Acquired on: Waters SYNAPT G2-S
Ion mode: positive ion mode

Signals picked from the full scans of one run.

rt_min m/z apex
8.95 638.387 6.0e2
8.95 301.075 4.4e2
8.95 577.338 3.2e2
8.97 311.255 5.3e3
8.97 746.560 2.1e3
8.97 680.493 9.7e2
8.97 689.483 5.4e2
8.97 636.465 4.7e2
8.97 725.519 4.3e2
8.97 553.372 4.3e2
8.97 592.441 3.9e2
8.97 356.286 3.7e2
8.97 283.176 3.0e2
8.97 597.082 2.9e2
8.99 702.535 2.4e3
8.99 357.212 5.7e2
8.99 637.469 3.8e2
8.99 682.501 3.1e2
8.99 578.433 3.1e2
9.00 614.483 3.6e3
9.00 658.510 3.0e3
9.00 427.245 1.5e3
9.00 443.219 1.2e3
9.00 489.283 5.3e2
9.00 551.636 3.6e2
9.00 598.454 3.0e2
9.00 550.412 3.0e2
9.02 570.456 5.7e3
9.02 256.264 2.1e3
9.02 411.394 6.2e2
9.02 441.296 5.7e2
9.02 377.171 5.2e2
9.02 412.398 3.8e2
9.02 664.512 3.3e2
9.02 601.440 3.2e2
9.04 337.235 2.4e3
9.04 465.377 2.3e3
9.04 509.406 8.9e2
9.04 547.358 5.0e2
9.04 435.197 3.1e2
9.04 627.430 3.0e2
9.04 882.682 2.9e2
9.06 482.404 6.3e3
9.06 438.378 5.1e3
9.06 311.255 3.8e3
9.06 896.462 2.7e3
9.06 355.283 2.6e3
9.06 333.300 2.2e3
9.06 171.139 1.8e3
9.06 371.256 1.4e3
9.06 550.630 1.3e3
9.06 151.097 1.2e3
9.06 133.086 1.2e3
9.06 195.123 1.1e3
9.06 441.261 9.7e2
9.06 443.335 8.9e2
9.06 399.308 8.6e2
9.06 239.149 6.8e2
9.06 459.308 6.2e2
9.06 429.244 3.7e2
9.06 407.334 3.6e2
9.06 350.254 3.6e2
9.06 738.570 3.3e2
9.06 391.283 3.2e2
9.06 732.497 2.9e2
9.07 437.285 6.3e2
9.07 720.295 4.5e2
9.07 280.096 3.3e2
9.07 870.643 3.0e2
9.09 788.610 1.3e3
9.09 458.472 1.1e3
9.09 480.329 6.7e2
9.09 818.605 6.6e2
9.09 952.735 5.0e2
9.09 473.312 4.9e2
9.09 788.599 4.2e2
9.09 882.690 3.5e2
9.09 173.079 3.1e2
9.11 311.126 1.3e3
9.11 327.100 1.2e3
9.11 282.279 8.1e2
9.11 506.316 5.4e2
9.11 377.168 5.1e2
9.11 462.289 5.0e2
9.11 587.421 4.7e2
9.11 326.379 3.8e2
9.11 484.254 3.6e2
9.11 251.047 3.6e2
9.11 724.523 3.3e2
9.11 675.516 3.2e2
9.12 792.589 4.3e3
9.12 838.659 9.4e2
9.12 343.074 7.2e2
9.12 325.212 5.8e2
9.12 512.377 4.4e2
9.12 823.316 4.1e2
9.12 509.324 3.7e2
9.12 383.315 3.3e2
9.12 733.555 2.9e2
9.12 661.501 2.9e2
9.14 908.703 1.1e3
9.14 451.303 8.5e2
9.14 376.320 6.3e2
9.14 466.373 6.1e2
9.14 337.104 5.3e2
9.14 607.456 3.4e2
9.14 566.389 2.9e2
9.17 357.205 1.2e3
9.17 838.668 5.4e2
9.17 550.419 5.3e2
9.17 429.280 4.3e2
9.17 457.291 4.3e2
9.17 591.217 4.3e2
9.17 422.347 4.1e2
9.17 815.572 4.1e2
9.17 829.728 3.3e2
9.17 885.607 3.1e2
9.17 455.277 3.1e2
9.17 824.772 3.0e2
9.17 575.243 2.9e2
9.19 325.271 2.5e3
9.19 351.143 4.2e2
9.19 718.568 4.1e2
9.19 703.533 4.1e2
9.19 833.609 3.7e2
9.19 341.246 3.6e2
9.19 175.133 3.1e2
9.19 702.519 2.9e2
9.20 575.102 5.4e2
9.22 760.576 2.2e3
9.22 744.545 1.7e3
9.22 804.602 1.4e3
9.22 788.572 1.2e3
9.22 832.595 9.3e2
9.22 441.320 8.0e2
9.22 645.464 6.3e2
9.22 876.625 4.8e2
9.22 658.514 3.4e2
9.22 561.358 3.4e2
9.22 221.176 3.1e2
9.24 716.551 2.6e3
9.24 700.520 2.4e3
9.24 381.276 1.5e3
9.24 846.651 1.2e3
9.24 865.673 9.5e2
9.24 744.534 4.5e2
9.24 661.451 3.2e2
9.24 414.271 3.2e2
9.24 551.345 3.0e2
9.26 672.525 5.1e3
9.26 656.493 2.5e3
9.26 864.675 2.0e3
9.26 529.370 1.0e3
9.26 283.263 1.0e3
9.26 821.658 6.5e2
9.26 689.492 5.2e2
9.26 633.397 4.5e2
9.26 721.449 3.1e2
9.27 628.500 5.8e3
9.27 814.587 4.5e3
9.27 858.614 2.7e3
9.27 612.467 1.7e3
9.27 425.410 1.7e3
9.27 902.638 1.3e3
9.27 568.442 9.8e2
9.27 551.417 8.0e2
9.27 589.369 7.4e2
9.27 794.640 6.5e2
9.27 545.346 5.7e2
9.27 617.424 4.2e2
9.27 677.425 3.7e2
9.27 665.392 3.6e2
9.27 841.582 3.1e2
9.29 770.561 6.4e3
9.29 368.425 5.9e3
9.29 584.472 5.5e3
9.29 551.630 9.7e2
9.29 250.178 8.7e2
9.29 595.439 7.9e2
9.29 791.491 7.3e2
9.29 820.634 5.1e2
9.29 753.534 4.6e2
9.29 343.133 4.4e2
9.29 618.426 4.3e2
9.29 266.173 4.0e2
9.29 539.372 3.6e2
9.29 362.299 3.5e2
9.29 636.477 3.1e2
9.31 496.420 6.5e3
9.31 540.447 5.9e3
9.31 479.394 2.2e3
9.31 511.361 1.2e3
9.31 533.403 8.7e2
9.31 577.335 3.5e2
9.32 638.483 6.5e3
9.32 435.368 4.6e3
9.32 452.395 4.1e3
9.32 555.385 3.5e3
9.32 594.456 3.4e3
9.32 599.413 2.9e3
